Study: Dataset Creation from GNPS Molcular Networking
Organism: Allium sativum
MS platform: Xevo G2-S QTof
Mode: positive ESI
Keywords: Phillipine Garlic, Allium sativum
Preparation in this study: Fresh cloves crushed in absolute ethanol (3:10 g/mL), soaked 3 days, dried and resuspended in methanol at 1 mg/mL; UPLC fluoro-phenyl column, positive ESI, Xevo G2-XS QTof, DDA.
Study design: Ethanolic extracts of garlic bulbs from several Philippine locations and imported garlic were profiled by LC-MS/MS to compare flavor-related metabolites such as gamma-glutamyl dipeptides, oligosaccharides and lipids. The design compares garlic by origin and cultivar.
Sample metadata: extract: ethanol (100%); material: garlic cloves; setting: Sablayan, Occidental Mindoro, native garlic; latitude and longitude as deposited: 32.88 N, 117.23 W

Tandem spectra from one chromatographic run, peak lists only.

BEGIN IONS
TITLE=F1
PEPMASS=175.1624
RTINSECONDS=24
158.093 3
130.098 11
117.935 3
116.070 13
112.087 3
96.959 4
89.938 2
72.936 5
72.077 2
71.928 2
71.068 4
70.063 100
68.048 2
60.055 2
END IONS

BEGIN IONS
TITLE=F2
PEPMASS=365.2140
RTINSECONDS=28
205.053 1
204.055 6
203.054 100
186.044 2
185.044 36
END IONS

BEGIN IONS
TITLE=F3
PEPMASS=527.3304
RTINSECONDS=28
367.112 2
366.109 11
365.104 100
348.096 3
347.093 16
203.054 7
185.041 7
END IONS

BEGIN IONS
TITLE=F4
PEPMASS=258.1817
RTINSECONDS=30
244.118 2
198.115 4
184.074 10
166.064 5
132.101 6
130.049 3
128.967 2
125.000 29
105.110 5
104.106 100
98.984 3
86.094 43
84.044 15
71.071 2
END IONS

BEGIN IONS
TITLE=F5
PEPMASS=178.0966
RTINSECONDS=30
137.015 31
132.080 11
120.012 18
117.057 17
98.959 38
95.971 46
91.016 23
89.044 10
88.037 100
75.029 48
74.021 65
73.007 22
70.027 12
68.047 12
END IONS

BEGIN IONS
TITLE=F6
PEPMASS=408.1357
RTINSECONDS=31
320.979 64
282.973 35
275.015 69
249.979 39
245.052 84
233.979 33
232.978 43
231.974 87
212.024 59
200.972 53
187.983 100
186.980 63
141.995 38
131.955 33
END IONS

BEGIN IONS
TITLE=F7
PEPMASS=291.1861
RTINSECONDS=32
228.071 1
166.085 2
162.058 10
147.028 3
146.035 5
145.031 100
130.049 10
120.082 8
116.052 3
99.027 4
85.046 2
84.044 45
74.005 1
73.009 25
END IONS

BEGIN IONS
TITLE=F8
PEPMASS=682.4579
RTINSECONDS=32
621.361 24
613.853 46
609.234 26
605.418 35
594.874 38
580.937 27
523.160 31
513.895 24
453.450 30
429.452 48
178.049 100
145.051 25
127.039 23
88.036 28
END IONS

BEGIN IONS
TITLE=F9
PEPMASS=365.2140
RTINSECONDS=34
291.107 6
258.982 9
246.014 7
220.064 21
214.992 6
212.982 7
204.055 9
203.051 100
202.056 9
185.041 34
145.028 6
130.049 12
117.037 20
84.042 7
END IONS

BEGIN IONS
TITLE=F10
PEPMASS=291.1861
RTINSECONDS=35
228.071 2
166.085 2
162.058 7
147.028 3
146.035 5
145.033 100
130.049 10
120.082 9
116.054 1
99.027 2
85.046 1
84.044 43
74.005 1
73.009 27
END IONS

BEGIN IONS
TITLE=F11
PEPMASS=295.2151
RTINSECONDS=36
278.104 3
232.096 5
187.098 1
186.094 8
167.091 2
166.088 18
149.059 3
131.050 4
130.049 4
121.083 7
120.079 100
107.046 1
103.055 4
84.044 19
END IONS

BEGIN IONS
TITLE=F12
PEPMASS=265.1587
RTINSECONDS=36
202.053 4
184.885 8
169.938 4
156.889 13
151.922 26
136.047 5
134.918 4
133.913 9
130.052 11
121.014 5
120.017 4
119.017 100
84.044 48
73.028 10
END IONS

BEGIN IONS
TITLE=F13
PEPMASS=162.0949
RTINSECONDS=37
124.956 56
120.079 17
104.010 14
102.011 16
98.961 11
96.957 11
93.018 10
84.961 23
83.929 100
83.015 15
82.014 70
80.930 22
67.932 16
60.986 15
END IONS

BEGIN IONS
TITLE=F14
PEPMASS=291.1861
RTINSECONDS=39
228.068 2
166.088 3
162.058 9
147.028 5
146.035 6
145.033 100
130.047 13
120.079 12
116.052 4
99.025 4
85.046 2
84.044 51
74.005 2
73.009 33
END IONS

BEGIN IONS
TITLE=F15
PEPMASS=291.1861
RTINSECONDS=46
228.065 2
166.088 2
162.058 12
147.031 4
146.033 7
145.033 100
130.052 11
120.082 8
116.050 4
102.052 2
99.025 7
85.046 3
84.044 56
73.009 29
END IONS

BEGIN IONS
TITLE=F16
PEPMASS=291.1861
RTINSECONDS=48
228.071 1
166.085 1
162.061 10
147.028 3
146.035 6
145.033 100
130.049 11
120.079 7
116.052 4
102.054 1
99.025 6
85.046 2
84.044 48
73.009 20
END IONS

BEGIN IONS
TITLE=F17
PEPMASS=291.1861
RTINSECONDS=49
228.068 1
182.062 1
162.058 11
147.028 3
146.035 6
145.033 100
130.049 10
120.082 5
116.054 4
99.025 7
85.048 2
84.044 49
74.005 1
73.009 20
END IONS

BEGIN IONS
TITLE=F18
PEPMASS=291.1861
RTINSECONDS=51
228.068 2
182.065 1
162.061 12
147.028 3
146.035 6
145.033 100
130.049 10
120.079 3
116.052 5
102.054 1
99.025 6
85.046 2
84.044 48
73.009 19
END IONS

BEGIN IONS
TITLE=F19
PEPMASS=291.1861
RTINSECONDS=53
228.068 1
182.065 1
170.082 1
162.058 14
147.031 3
146.035 5
145.033 100
130.049 9
120.082 3
116.052 4
99.027 7
85.046 1
84.044 46
73.009 17
END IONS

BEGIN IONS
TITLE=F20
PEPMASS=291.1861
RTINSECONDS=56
228.068 1
182.065 2
170.082 1
162.058 14
147.028 3
146.035 6
145.033 100
130.049 10
120.082 2
116.054 5
99.025 7
85.046 2
84.044 47
73.009 14
END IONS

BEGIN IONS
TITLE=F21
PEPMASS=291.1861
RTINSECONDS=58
228.071 1
182.062 1
170.082 1
162.058 16
147.031 3
146.035 6
145.033 100
130.049 10
120.082 2
116.052 6
99.025 7
85.044 1
84.044 50
73.009 13
END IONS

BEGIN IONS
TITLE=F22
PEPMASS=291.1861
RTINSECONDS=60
228.071 1
182.065 2
170.082 1
162.058 15
147.028 3
146.035 6
145.033 100
130.049 10
120.079 2
116.052 5
99.025 8
85.046 2
84.044 47
73.009 12
END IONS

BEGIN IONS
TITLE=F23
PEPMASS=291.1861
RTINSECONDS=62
228.074 1
182.062 2
170.082 1
162.058 15
147.028 3
146.035 5
145.033 100
130.049 10
120.082 2
116.052 5
99.025 7
85.048 2
84.044 47
73.009 12
END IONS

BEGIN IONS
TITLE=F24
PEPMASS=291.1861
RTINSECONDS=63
228.068 1
182.065 2
170.082 1
162.058 15
147.028 3
146.035 5
145.033 100
130.049 10
120.082 2
116.052 5
99.025 7
85.046 2
84.044 46
73.009 12
END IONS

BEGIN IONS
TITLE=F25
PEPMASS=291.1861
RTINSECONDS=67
228.068 1
182.062 2
170.079 1
162.058 15
147.028 4
146.035 6
145.033 100
130.049 10
120.082 3
116.052 6
99.025 8
85.046 2
84.044 45
73.009 14
END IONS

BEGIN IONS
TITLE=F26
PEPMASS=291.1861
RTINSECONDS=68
228.071 2
182.065 2
170.082 2
162.058 16
147.028 4
146.035 6
145.033 100
130.049 11
120.079 3
116.054 6
99.027 8
85.046 2
84.044 47
73.009 13
END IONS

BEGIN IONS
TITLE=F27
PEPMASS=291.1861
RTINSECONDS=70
170.085 2
163.062 2
162.058 15
147.028 3
146.035 6
145.033 100
130.049 10
120.082 4
116.052 6
102.052 2
99.025 7
85.046 2
84.044 47
73.009 14
END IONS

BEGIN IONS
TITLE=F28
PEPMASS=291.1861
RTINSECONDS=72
274.073 2
182.065 2
170.082 2
162.061 16
147.031 3
146.035 7
145.033 100
130.049 12
120.082 5
116.054 7
99.025 10
85.044 2
84.044 50
73.009 17
END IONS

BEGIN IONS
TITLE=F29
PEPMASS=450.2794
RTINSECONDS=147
409.097 25
361.120 9
360.125 50
280.055 22
273.091 40
263.024 8
232.086 9
231.081 72
214.052 31
173.091 9
130.052 9
127.023 19
116.052 100
99.025 25
END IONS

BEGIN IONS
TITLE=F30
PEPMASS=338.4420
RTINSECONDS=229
321.317 61
303.304 56
149.134 46
135.118 54
121.101 47
114.090 36
111.116 45
109.101 48
100.074 37
97.100 100
95.085 71
83.084 91
81.068 60
69.068 51
END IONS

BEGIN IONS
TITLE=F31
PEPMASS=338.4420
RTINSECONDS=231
321.309 74
303.304 62
149.134 47
135.118 51
121.099 48
114.090 39
111.116 45
109.101 47
107.082 34
97.100 100
95.083 56
83.084 97
81.068 71
69.066 58
END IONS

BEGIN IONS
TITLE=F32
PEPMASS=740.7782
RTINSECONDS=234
601.518 7
600.505 31
599.503 100
306.279 1
END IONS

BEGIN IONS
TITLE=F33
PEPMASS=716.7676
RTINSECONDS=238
578.523 3
577.515 16
576.503 31
575.501 100
END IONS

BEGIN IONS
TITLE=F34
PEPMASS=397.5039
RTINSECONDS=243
215.178 24
203.182 23
189.163 23
175.148 37
161.132 85
149.134 33
147.117 100
135.118 61
133.100 23
123.116 23
121.099 23
109.101 49
95.085 41
81.068 40
END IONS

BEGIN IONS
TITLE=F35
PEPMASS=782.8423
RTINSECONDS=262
185.077 3
184.182 2
184.074 100
END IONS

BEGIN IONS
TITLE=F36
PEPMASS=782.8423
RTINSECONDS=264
185.077 4
184.182 2
184.074 100
END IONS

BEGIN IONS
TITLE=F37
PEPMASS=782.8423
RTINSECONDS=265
185.077 3
184.182 2
184.074 100
END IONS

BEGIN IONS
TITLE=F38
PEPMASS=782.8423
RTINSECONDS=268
185.077 4
184.074 100
END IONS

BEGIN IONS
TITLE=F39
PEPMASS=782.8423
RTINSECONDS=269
185.077 3
184.074 100
END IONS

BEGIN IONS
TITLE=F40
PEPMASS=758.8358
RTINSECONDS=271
185.077 3
184.182 2
184.074 100
END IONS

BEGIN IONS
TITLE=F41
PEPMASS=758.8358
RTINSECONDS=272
185.077 5
184.182 2
184.074 100
END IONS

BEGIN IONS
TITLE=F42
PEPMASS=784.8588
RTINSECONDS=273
502.330 1
185.077 4
184.074 100
END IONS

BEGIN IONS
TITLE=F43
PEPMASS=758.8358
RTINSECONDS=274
185.077 4
184.182 2
184.074 100
END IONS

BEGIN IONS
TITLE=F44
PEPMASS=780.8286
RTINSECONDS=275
723.474 8
722.490 35
721.478 100
598.487 21
597.486 63
575.496 8
184.074 78
146.984 21
86.094 15
END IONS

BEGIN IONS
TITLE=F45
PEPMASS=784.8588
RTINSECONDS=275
185.077 4
184.074 100
END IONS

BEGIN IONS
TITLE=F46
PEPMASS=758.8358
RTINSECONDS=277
185.077 3
184.074 100
END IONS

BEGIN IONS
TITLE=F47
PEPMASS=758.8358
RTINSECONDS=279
185.077 3
184.074 100
END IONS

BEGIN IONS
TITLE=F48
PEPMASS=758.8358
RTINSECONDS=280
185.077 3
184.074 100
END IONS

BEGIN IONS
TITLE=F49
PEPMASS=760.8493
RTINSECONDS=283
185.077 4
184.074 100
END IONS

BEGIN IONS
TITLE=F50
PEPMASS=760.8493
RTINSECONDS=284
185.077 4
184.074 100
END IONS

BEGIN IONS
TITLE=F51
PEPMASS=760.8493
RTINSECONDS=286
185.080 4
184.074 100
END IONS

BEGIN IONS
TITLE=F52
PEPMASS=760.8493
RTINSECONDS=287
185.080 4
184.074 100
END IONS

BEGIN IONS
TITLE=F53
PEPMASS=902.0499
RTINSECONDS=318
621.489 100
END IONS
